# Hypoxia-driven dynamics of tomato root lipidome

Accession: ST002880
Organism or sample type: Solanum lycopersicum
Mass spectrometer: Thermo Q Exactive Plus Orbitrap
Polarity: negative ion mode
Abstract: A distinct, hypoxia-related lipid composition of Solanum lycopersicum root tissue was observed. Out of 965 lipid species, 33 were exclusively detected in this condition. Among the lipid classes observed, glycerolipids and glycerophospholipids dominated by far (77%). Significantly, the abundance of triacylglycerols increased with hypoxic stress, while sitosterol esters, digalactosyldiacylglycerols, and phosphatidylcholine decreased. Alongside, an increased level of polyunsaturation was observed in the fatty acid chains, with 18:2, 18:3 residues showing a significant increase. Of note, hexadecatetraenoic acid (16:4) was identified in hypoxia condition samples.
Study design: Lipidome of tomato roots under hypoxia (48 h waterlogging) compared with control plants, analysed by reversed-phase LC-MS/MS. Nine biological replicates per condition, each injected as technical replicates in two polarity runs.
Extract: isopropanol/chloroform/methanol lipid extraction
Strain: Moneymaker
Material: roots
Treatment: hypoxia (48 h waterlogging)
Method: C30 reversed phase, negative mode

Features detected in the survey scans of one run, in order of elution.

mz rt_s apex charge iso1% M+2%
155.8645 73 1.0e5 - - -
243.1963 73 1.0e5 - - -
303.1368 73 1.0e5 - - -
234.8196 73 9.9e4 - - -
243.0326 73 7.8e4 - - -
146.9221 75 4.6e5 - - -
447.2752 75 2.5e5 - - -
397.1479 75 2.4e5 - - -
314.7660 75 2.3e5 - - -
312.7690 75 1.8e5 - - -
359.2229 75 1.8e5 - - -
174.8281 75 1.7e5 - - -
428.0696 75 1.6e5 - - -
303.9727 75 1.6e5 - - -
412.0833 75 1.1e5 - - -
339.2327 75 1.0e5 - - -
118.8606 75 1.0e5 - - -
217.0809 75 8.6e4 - - -
162.0186 75 7.9e4 - - -
215.0839 77 2.6e5 - - -
179.8914 77 2.1e5 - - -
293.8696 77 1.5e5 - - -
278.0252 77 1.4e5 - - -
322.7975 77 1.3e5 - - -
194.0351 77 1.3e5 - - -
173.8681 77 1.2e5 - - -
291.1370 77 1.2e5 - - -
115.9149 77 1.1e5 - - -
319.1316 77 8.8e4 - - -
255.1601 78 4.4e5 - - -
369.1530 78 2.5e5 - - -
293.1008 78 1.5e5 - - -
112.9801 78 1.1e5 - - -
293.1397 78 6.0e4 - - -
331.8286 78 5.3e4 - - -
163.8963 80 2.2e5 - - -
112.9882 80 1.1e5 - - -
165.8935 80 7.2e4 - - -
426.1380 80 6.0e4 - - -
430.1637 81 3.6e5 1 22 28
148.9378 81 1.5e5 - - -
238.1527 81 1.2e5 - - -
541.1013 81 1.2e5 - - -
332.8264 81 9.4e4 - - -
112.9976 81 6.8e4 - - -
509.1636 83 4.5e5 1 21 -
334.1658 83 3.9e5 - - -
660.3423 83 3.1e5 - - -
555.1535 83 2.6e5 - - -
113.0230 83 2.0e5 - - -
540.1174 83 1.5e5 1 40 -
530.0888 83 5.8e4 - - -
262.0303 83 5.5e4 - - -
552.1754 83 5.5e4 - - -
182.9877 84 1.3e5 - - -
147.0651 84 6.3e4 - - -
301.2383 84 5.4e4 - - -
418.8758 86 5.7e4 - - -
350.0463 89 6.4e4 - - -
279.1635 89 5.6e4 - - -
267.1529 91 2.1e5 - - -
157.1223 91 7.8e4 - - -
253.1808 91 7.1e4 - - -
302.0463 92 4.8e5 1 13 -
417.8757 92 1.4e5 - - -
239.0667 92 1.4e5 - - -
265.0063 92 9.9e4 - - -
531.3030 92 9.8e4 - - -
287.9035 92 8.8e4 - - -
228.9937 92 7.8e4 - - -
346.0725 92 7.5e4 - - -
258.0566 92 7.3e4 - - -
305.0486 92 5.9e4 - - -
299.7765 92 5.5e4 - - -
173.9252 94 4.4e5 - - -
257.9083 94 1.4e5 - - -
286.0515 94 1.1e5 - - -
229.1805 94 9.4e4 - - -
193.9316 94 8.1e4 - - -
214.8588 94 5.9e4 - - -
144.9277 96 1.0e5 - - -
116.9222 96 6.3e4 - - -
144.0654 97 1.2e5 - - -
116.9676 97 8.1e4 - - -
188.1001 97 7.7e4 - - -
197.8558 97 6.0e4 - - -
539.3125 97 5.0e4 - - -
353.2005 99 2.2e5 1 18 -
481.2018 99 1.1e5 - - -
563.3183 99 9.5e4 - - -
198.9213 99 9.2e4 - - -
267.1965 99 8.7e4 - - -
116.9311 99 8.6e4 - - -
130.9277 100 4.7e5 - - -
395.1903 100 4.1e5 1 18 -
421.2266 100 4.1e5 1 31 -
147.9200 100 3.6e5 - - -
474.2624 100 3.1e5 1 31 -
160.9344 100 2.8e5 - - -
180.9725 100 2.6e5 - - -
360.2108 100 2.4e5 - - -
115.8785 100 1.9e5 - - -
151.9878 100 1.4e5 - - -
118.9313 100 1.4e5 - - -
158.9673 100 1.3e5 - - -
154.9731 100 1.1e5 - - -
116.8858 100 9.3e4 - - -
158.9805 100 9.0e4 - - -
132.9272 100 6.9e4 - - -
103.9298 100 6.3e4 - - -
491.7834 100 5.2e4 - - -
341.8572 102 3.1e5 - - -
395.1712 102 2.5e5 1 28 -
316.0619 102 2.0e5 1 23 -
275.1688 102 1.8e5 1 19 -
297.1707 102 1.8e5 - - -
115.9149 102 1.7e5 - - -
340.8596 102 1.6e5 - - -
293.2123 102 1.2e5 - - -
343.8523 102 1.0e5 - - -
178.9768 102 9.9e4 - - -
314.8606 102 6.8e4 - - -
351.2206 102 6.6e4 - - -
150.9799 102 5.6e4 - - -
171.1380 102 5.0e4 - - -
152.9774 102 5.0e4 - - -
160.9173 104 2.8e5 - - -
206.9721 104 1.8e5 - - -
314.9679 104 1.3e5 - - -
116.9231 104 1.3e5 - - -
277.1444 104 1.3e5 - - -
215.8454 104 1.2e5 - - -
556.1554 104 1.1e5 - - -
335.1693 104 7.4e4 - - -
100.8990 104 5.1e4 - - -
164.8944 104 5.0e4 - - -
315.2539 105 2.0e5 - - -
196.9211 105 1.8e5 - - -
397.2263 105 1.1e5 - - -
279.1634 105 7.4e4 - - -
132.9274 105 7.1e4 - - -
562.3149 107 3.4e5 - - -
146.9265 107 2.3e5 - - -
158.9689 107 1.5e5 - - -
159.0402 107 1.2e5 - - -
158.9111 107 9.0e4 - - -
310.1774 107 6.8e4 - - -
311.1323 107 5.1e4 - - -
150.9392 107 5.1e4 - - -
115.9604 108 2.0e5 - - -
115.9149 108 1.9e5 - - -
116.9237 108 1.3e5 - - -
144.9161 108 1.3e5 - - -
102.9364 108 7.0e4 - - -
132.9725 108 6.5e4 - - -
221.1542 110 3.7e5 1 16 -
271.0644 110 3.2e5 - - -
171.1016 110 3.1e5 - - -
423.2753 110 1.6e5 1 33 -
148.9378 110 1.5e5 - - -
111.0074 110 6.3e4 - - -
100.9286 110 5.3e4 - - -
113.0237 110 5.0e4 - - -
291.2002 112 4.5e5 1 14 -
115.9236 112 2.1e5 - - -
115.9588 112 1.7e5 - - -
295.2278 112 1.4e5 - - -
144.9282 112 1.3e5 - - -
144.9780 112 1.1e5 - - -
116.9314 112 1.0e5 - - -
243.1963 112 7.9e4 - - -
112.9975 112 6.6e4 - - -
115.9226 113 1.6e5 - - -
249.1494 113 1.5e5 - - -
291.1603 113 1.5e5 - - -
281.1760 113 9.2e4 - - -
380.0933 113 8.8e4 - - -
116.9682 113 8.6e4 - - -
520.2681 113 6.4e4 - - -
424.2471 113 6.1e4 - - -
375.1847 113 5.5e4 - - -
104.9275 113 5.5e4 - - -
351.0905 115 3.0e5 1 19 -
101.9227 115 2.1e5 - - -
158.9677 115 1.8e5 - - -
144.9162 115 1.4e5 - - -
217.8534 115 1.3e5 - - -
183.0112 115 6.0e4 - - -
100.8998 115 5.3e4 - - -
358.9763 116 2.4e5 1 20 96
102.9305 116 2.3e5 - - -
128.9272 116 2.0e5 - - -
158.9091 116 1.3e5 - - -
362.9704 116 8.5e4 - - -
183.0654 116 5.7e4 - - -
115.8793 118 2.0e5 - - -
144.9586 118 9.3e4 - - -
115.9264 118 5.2e4 - - -
159.9380 119 7.9e4 - - -
108.9327 119 5.8e4 - - -
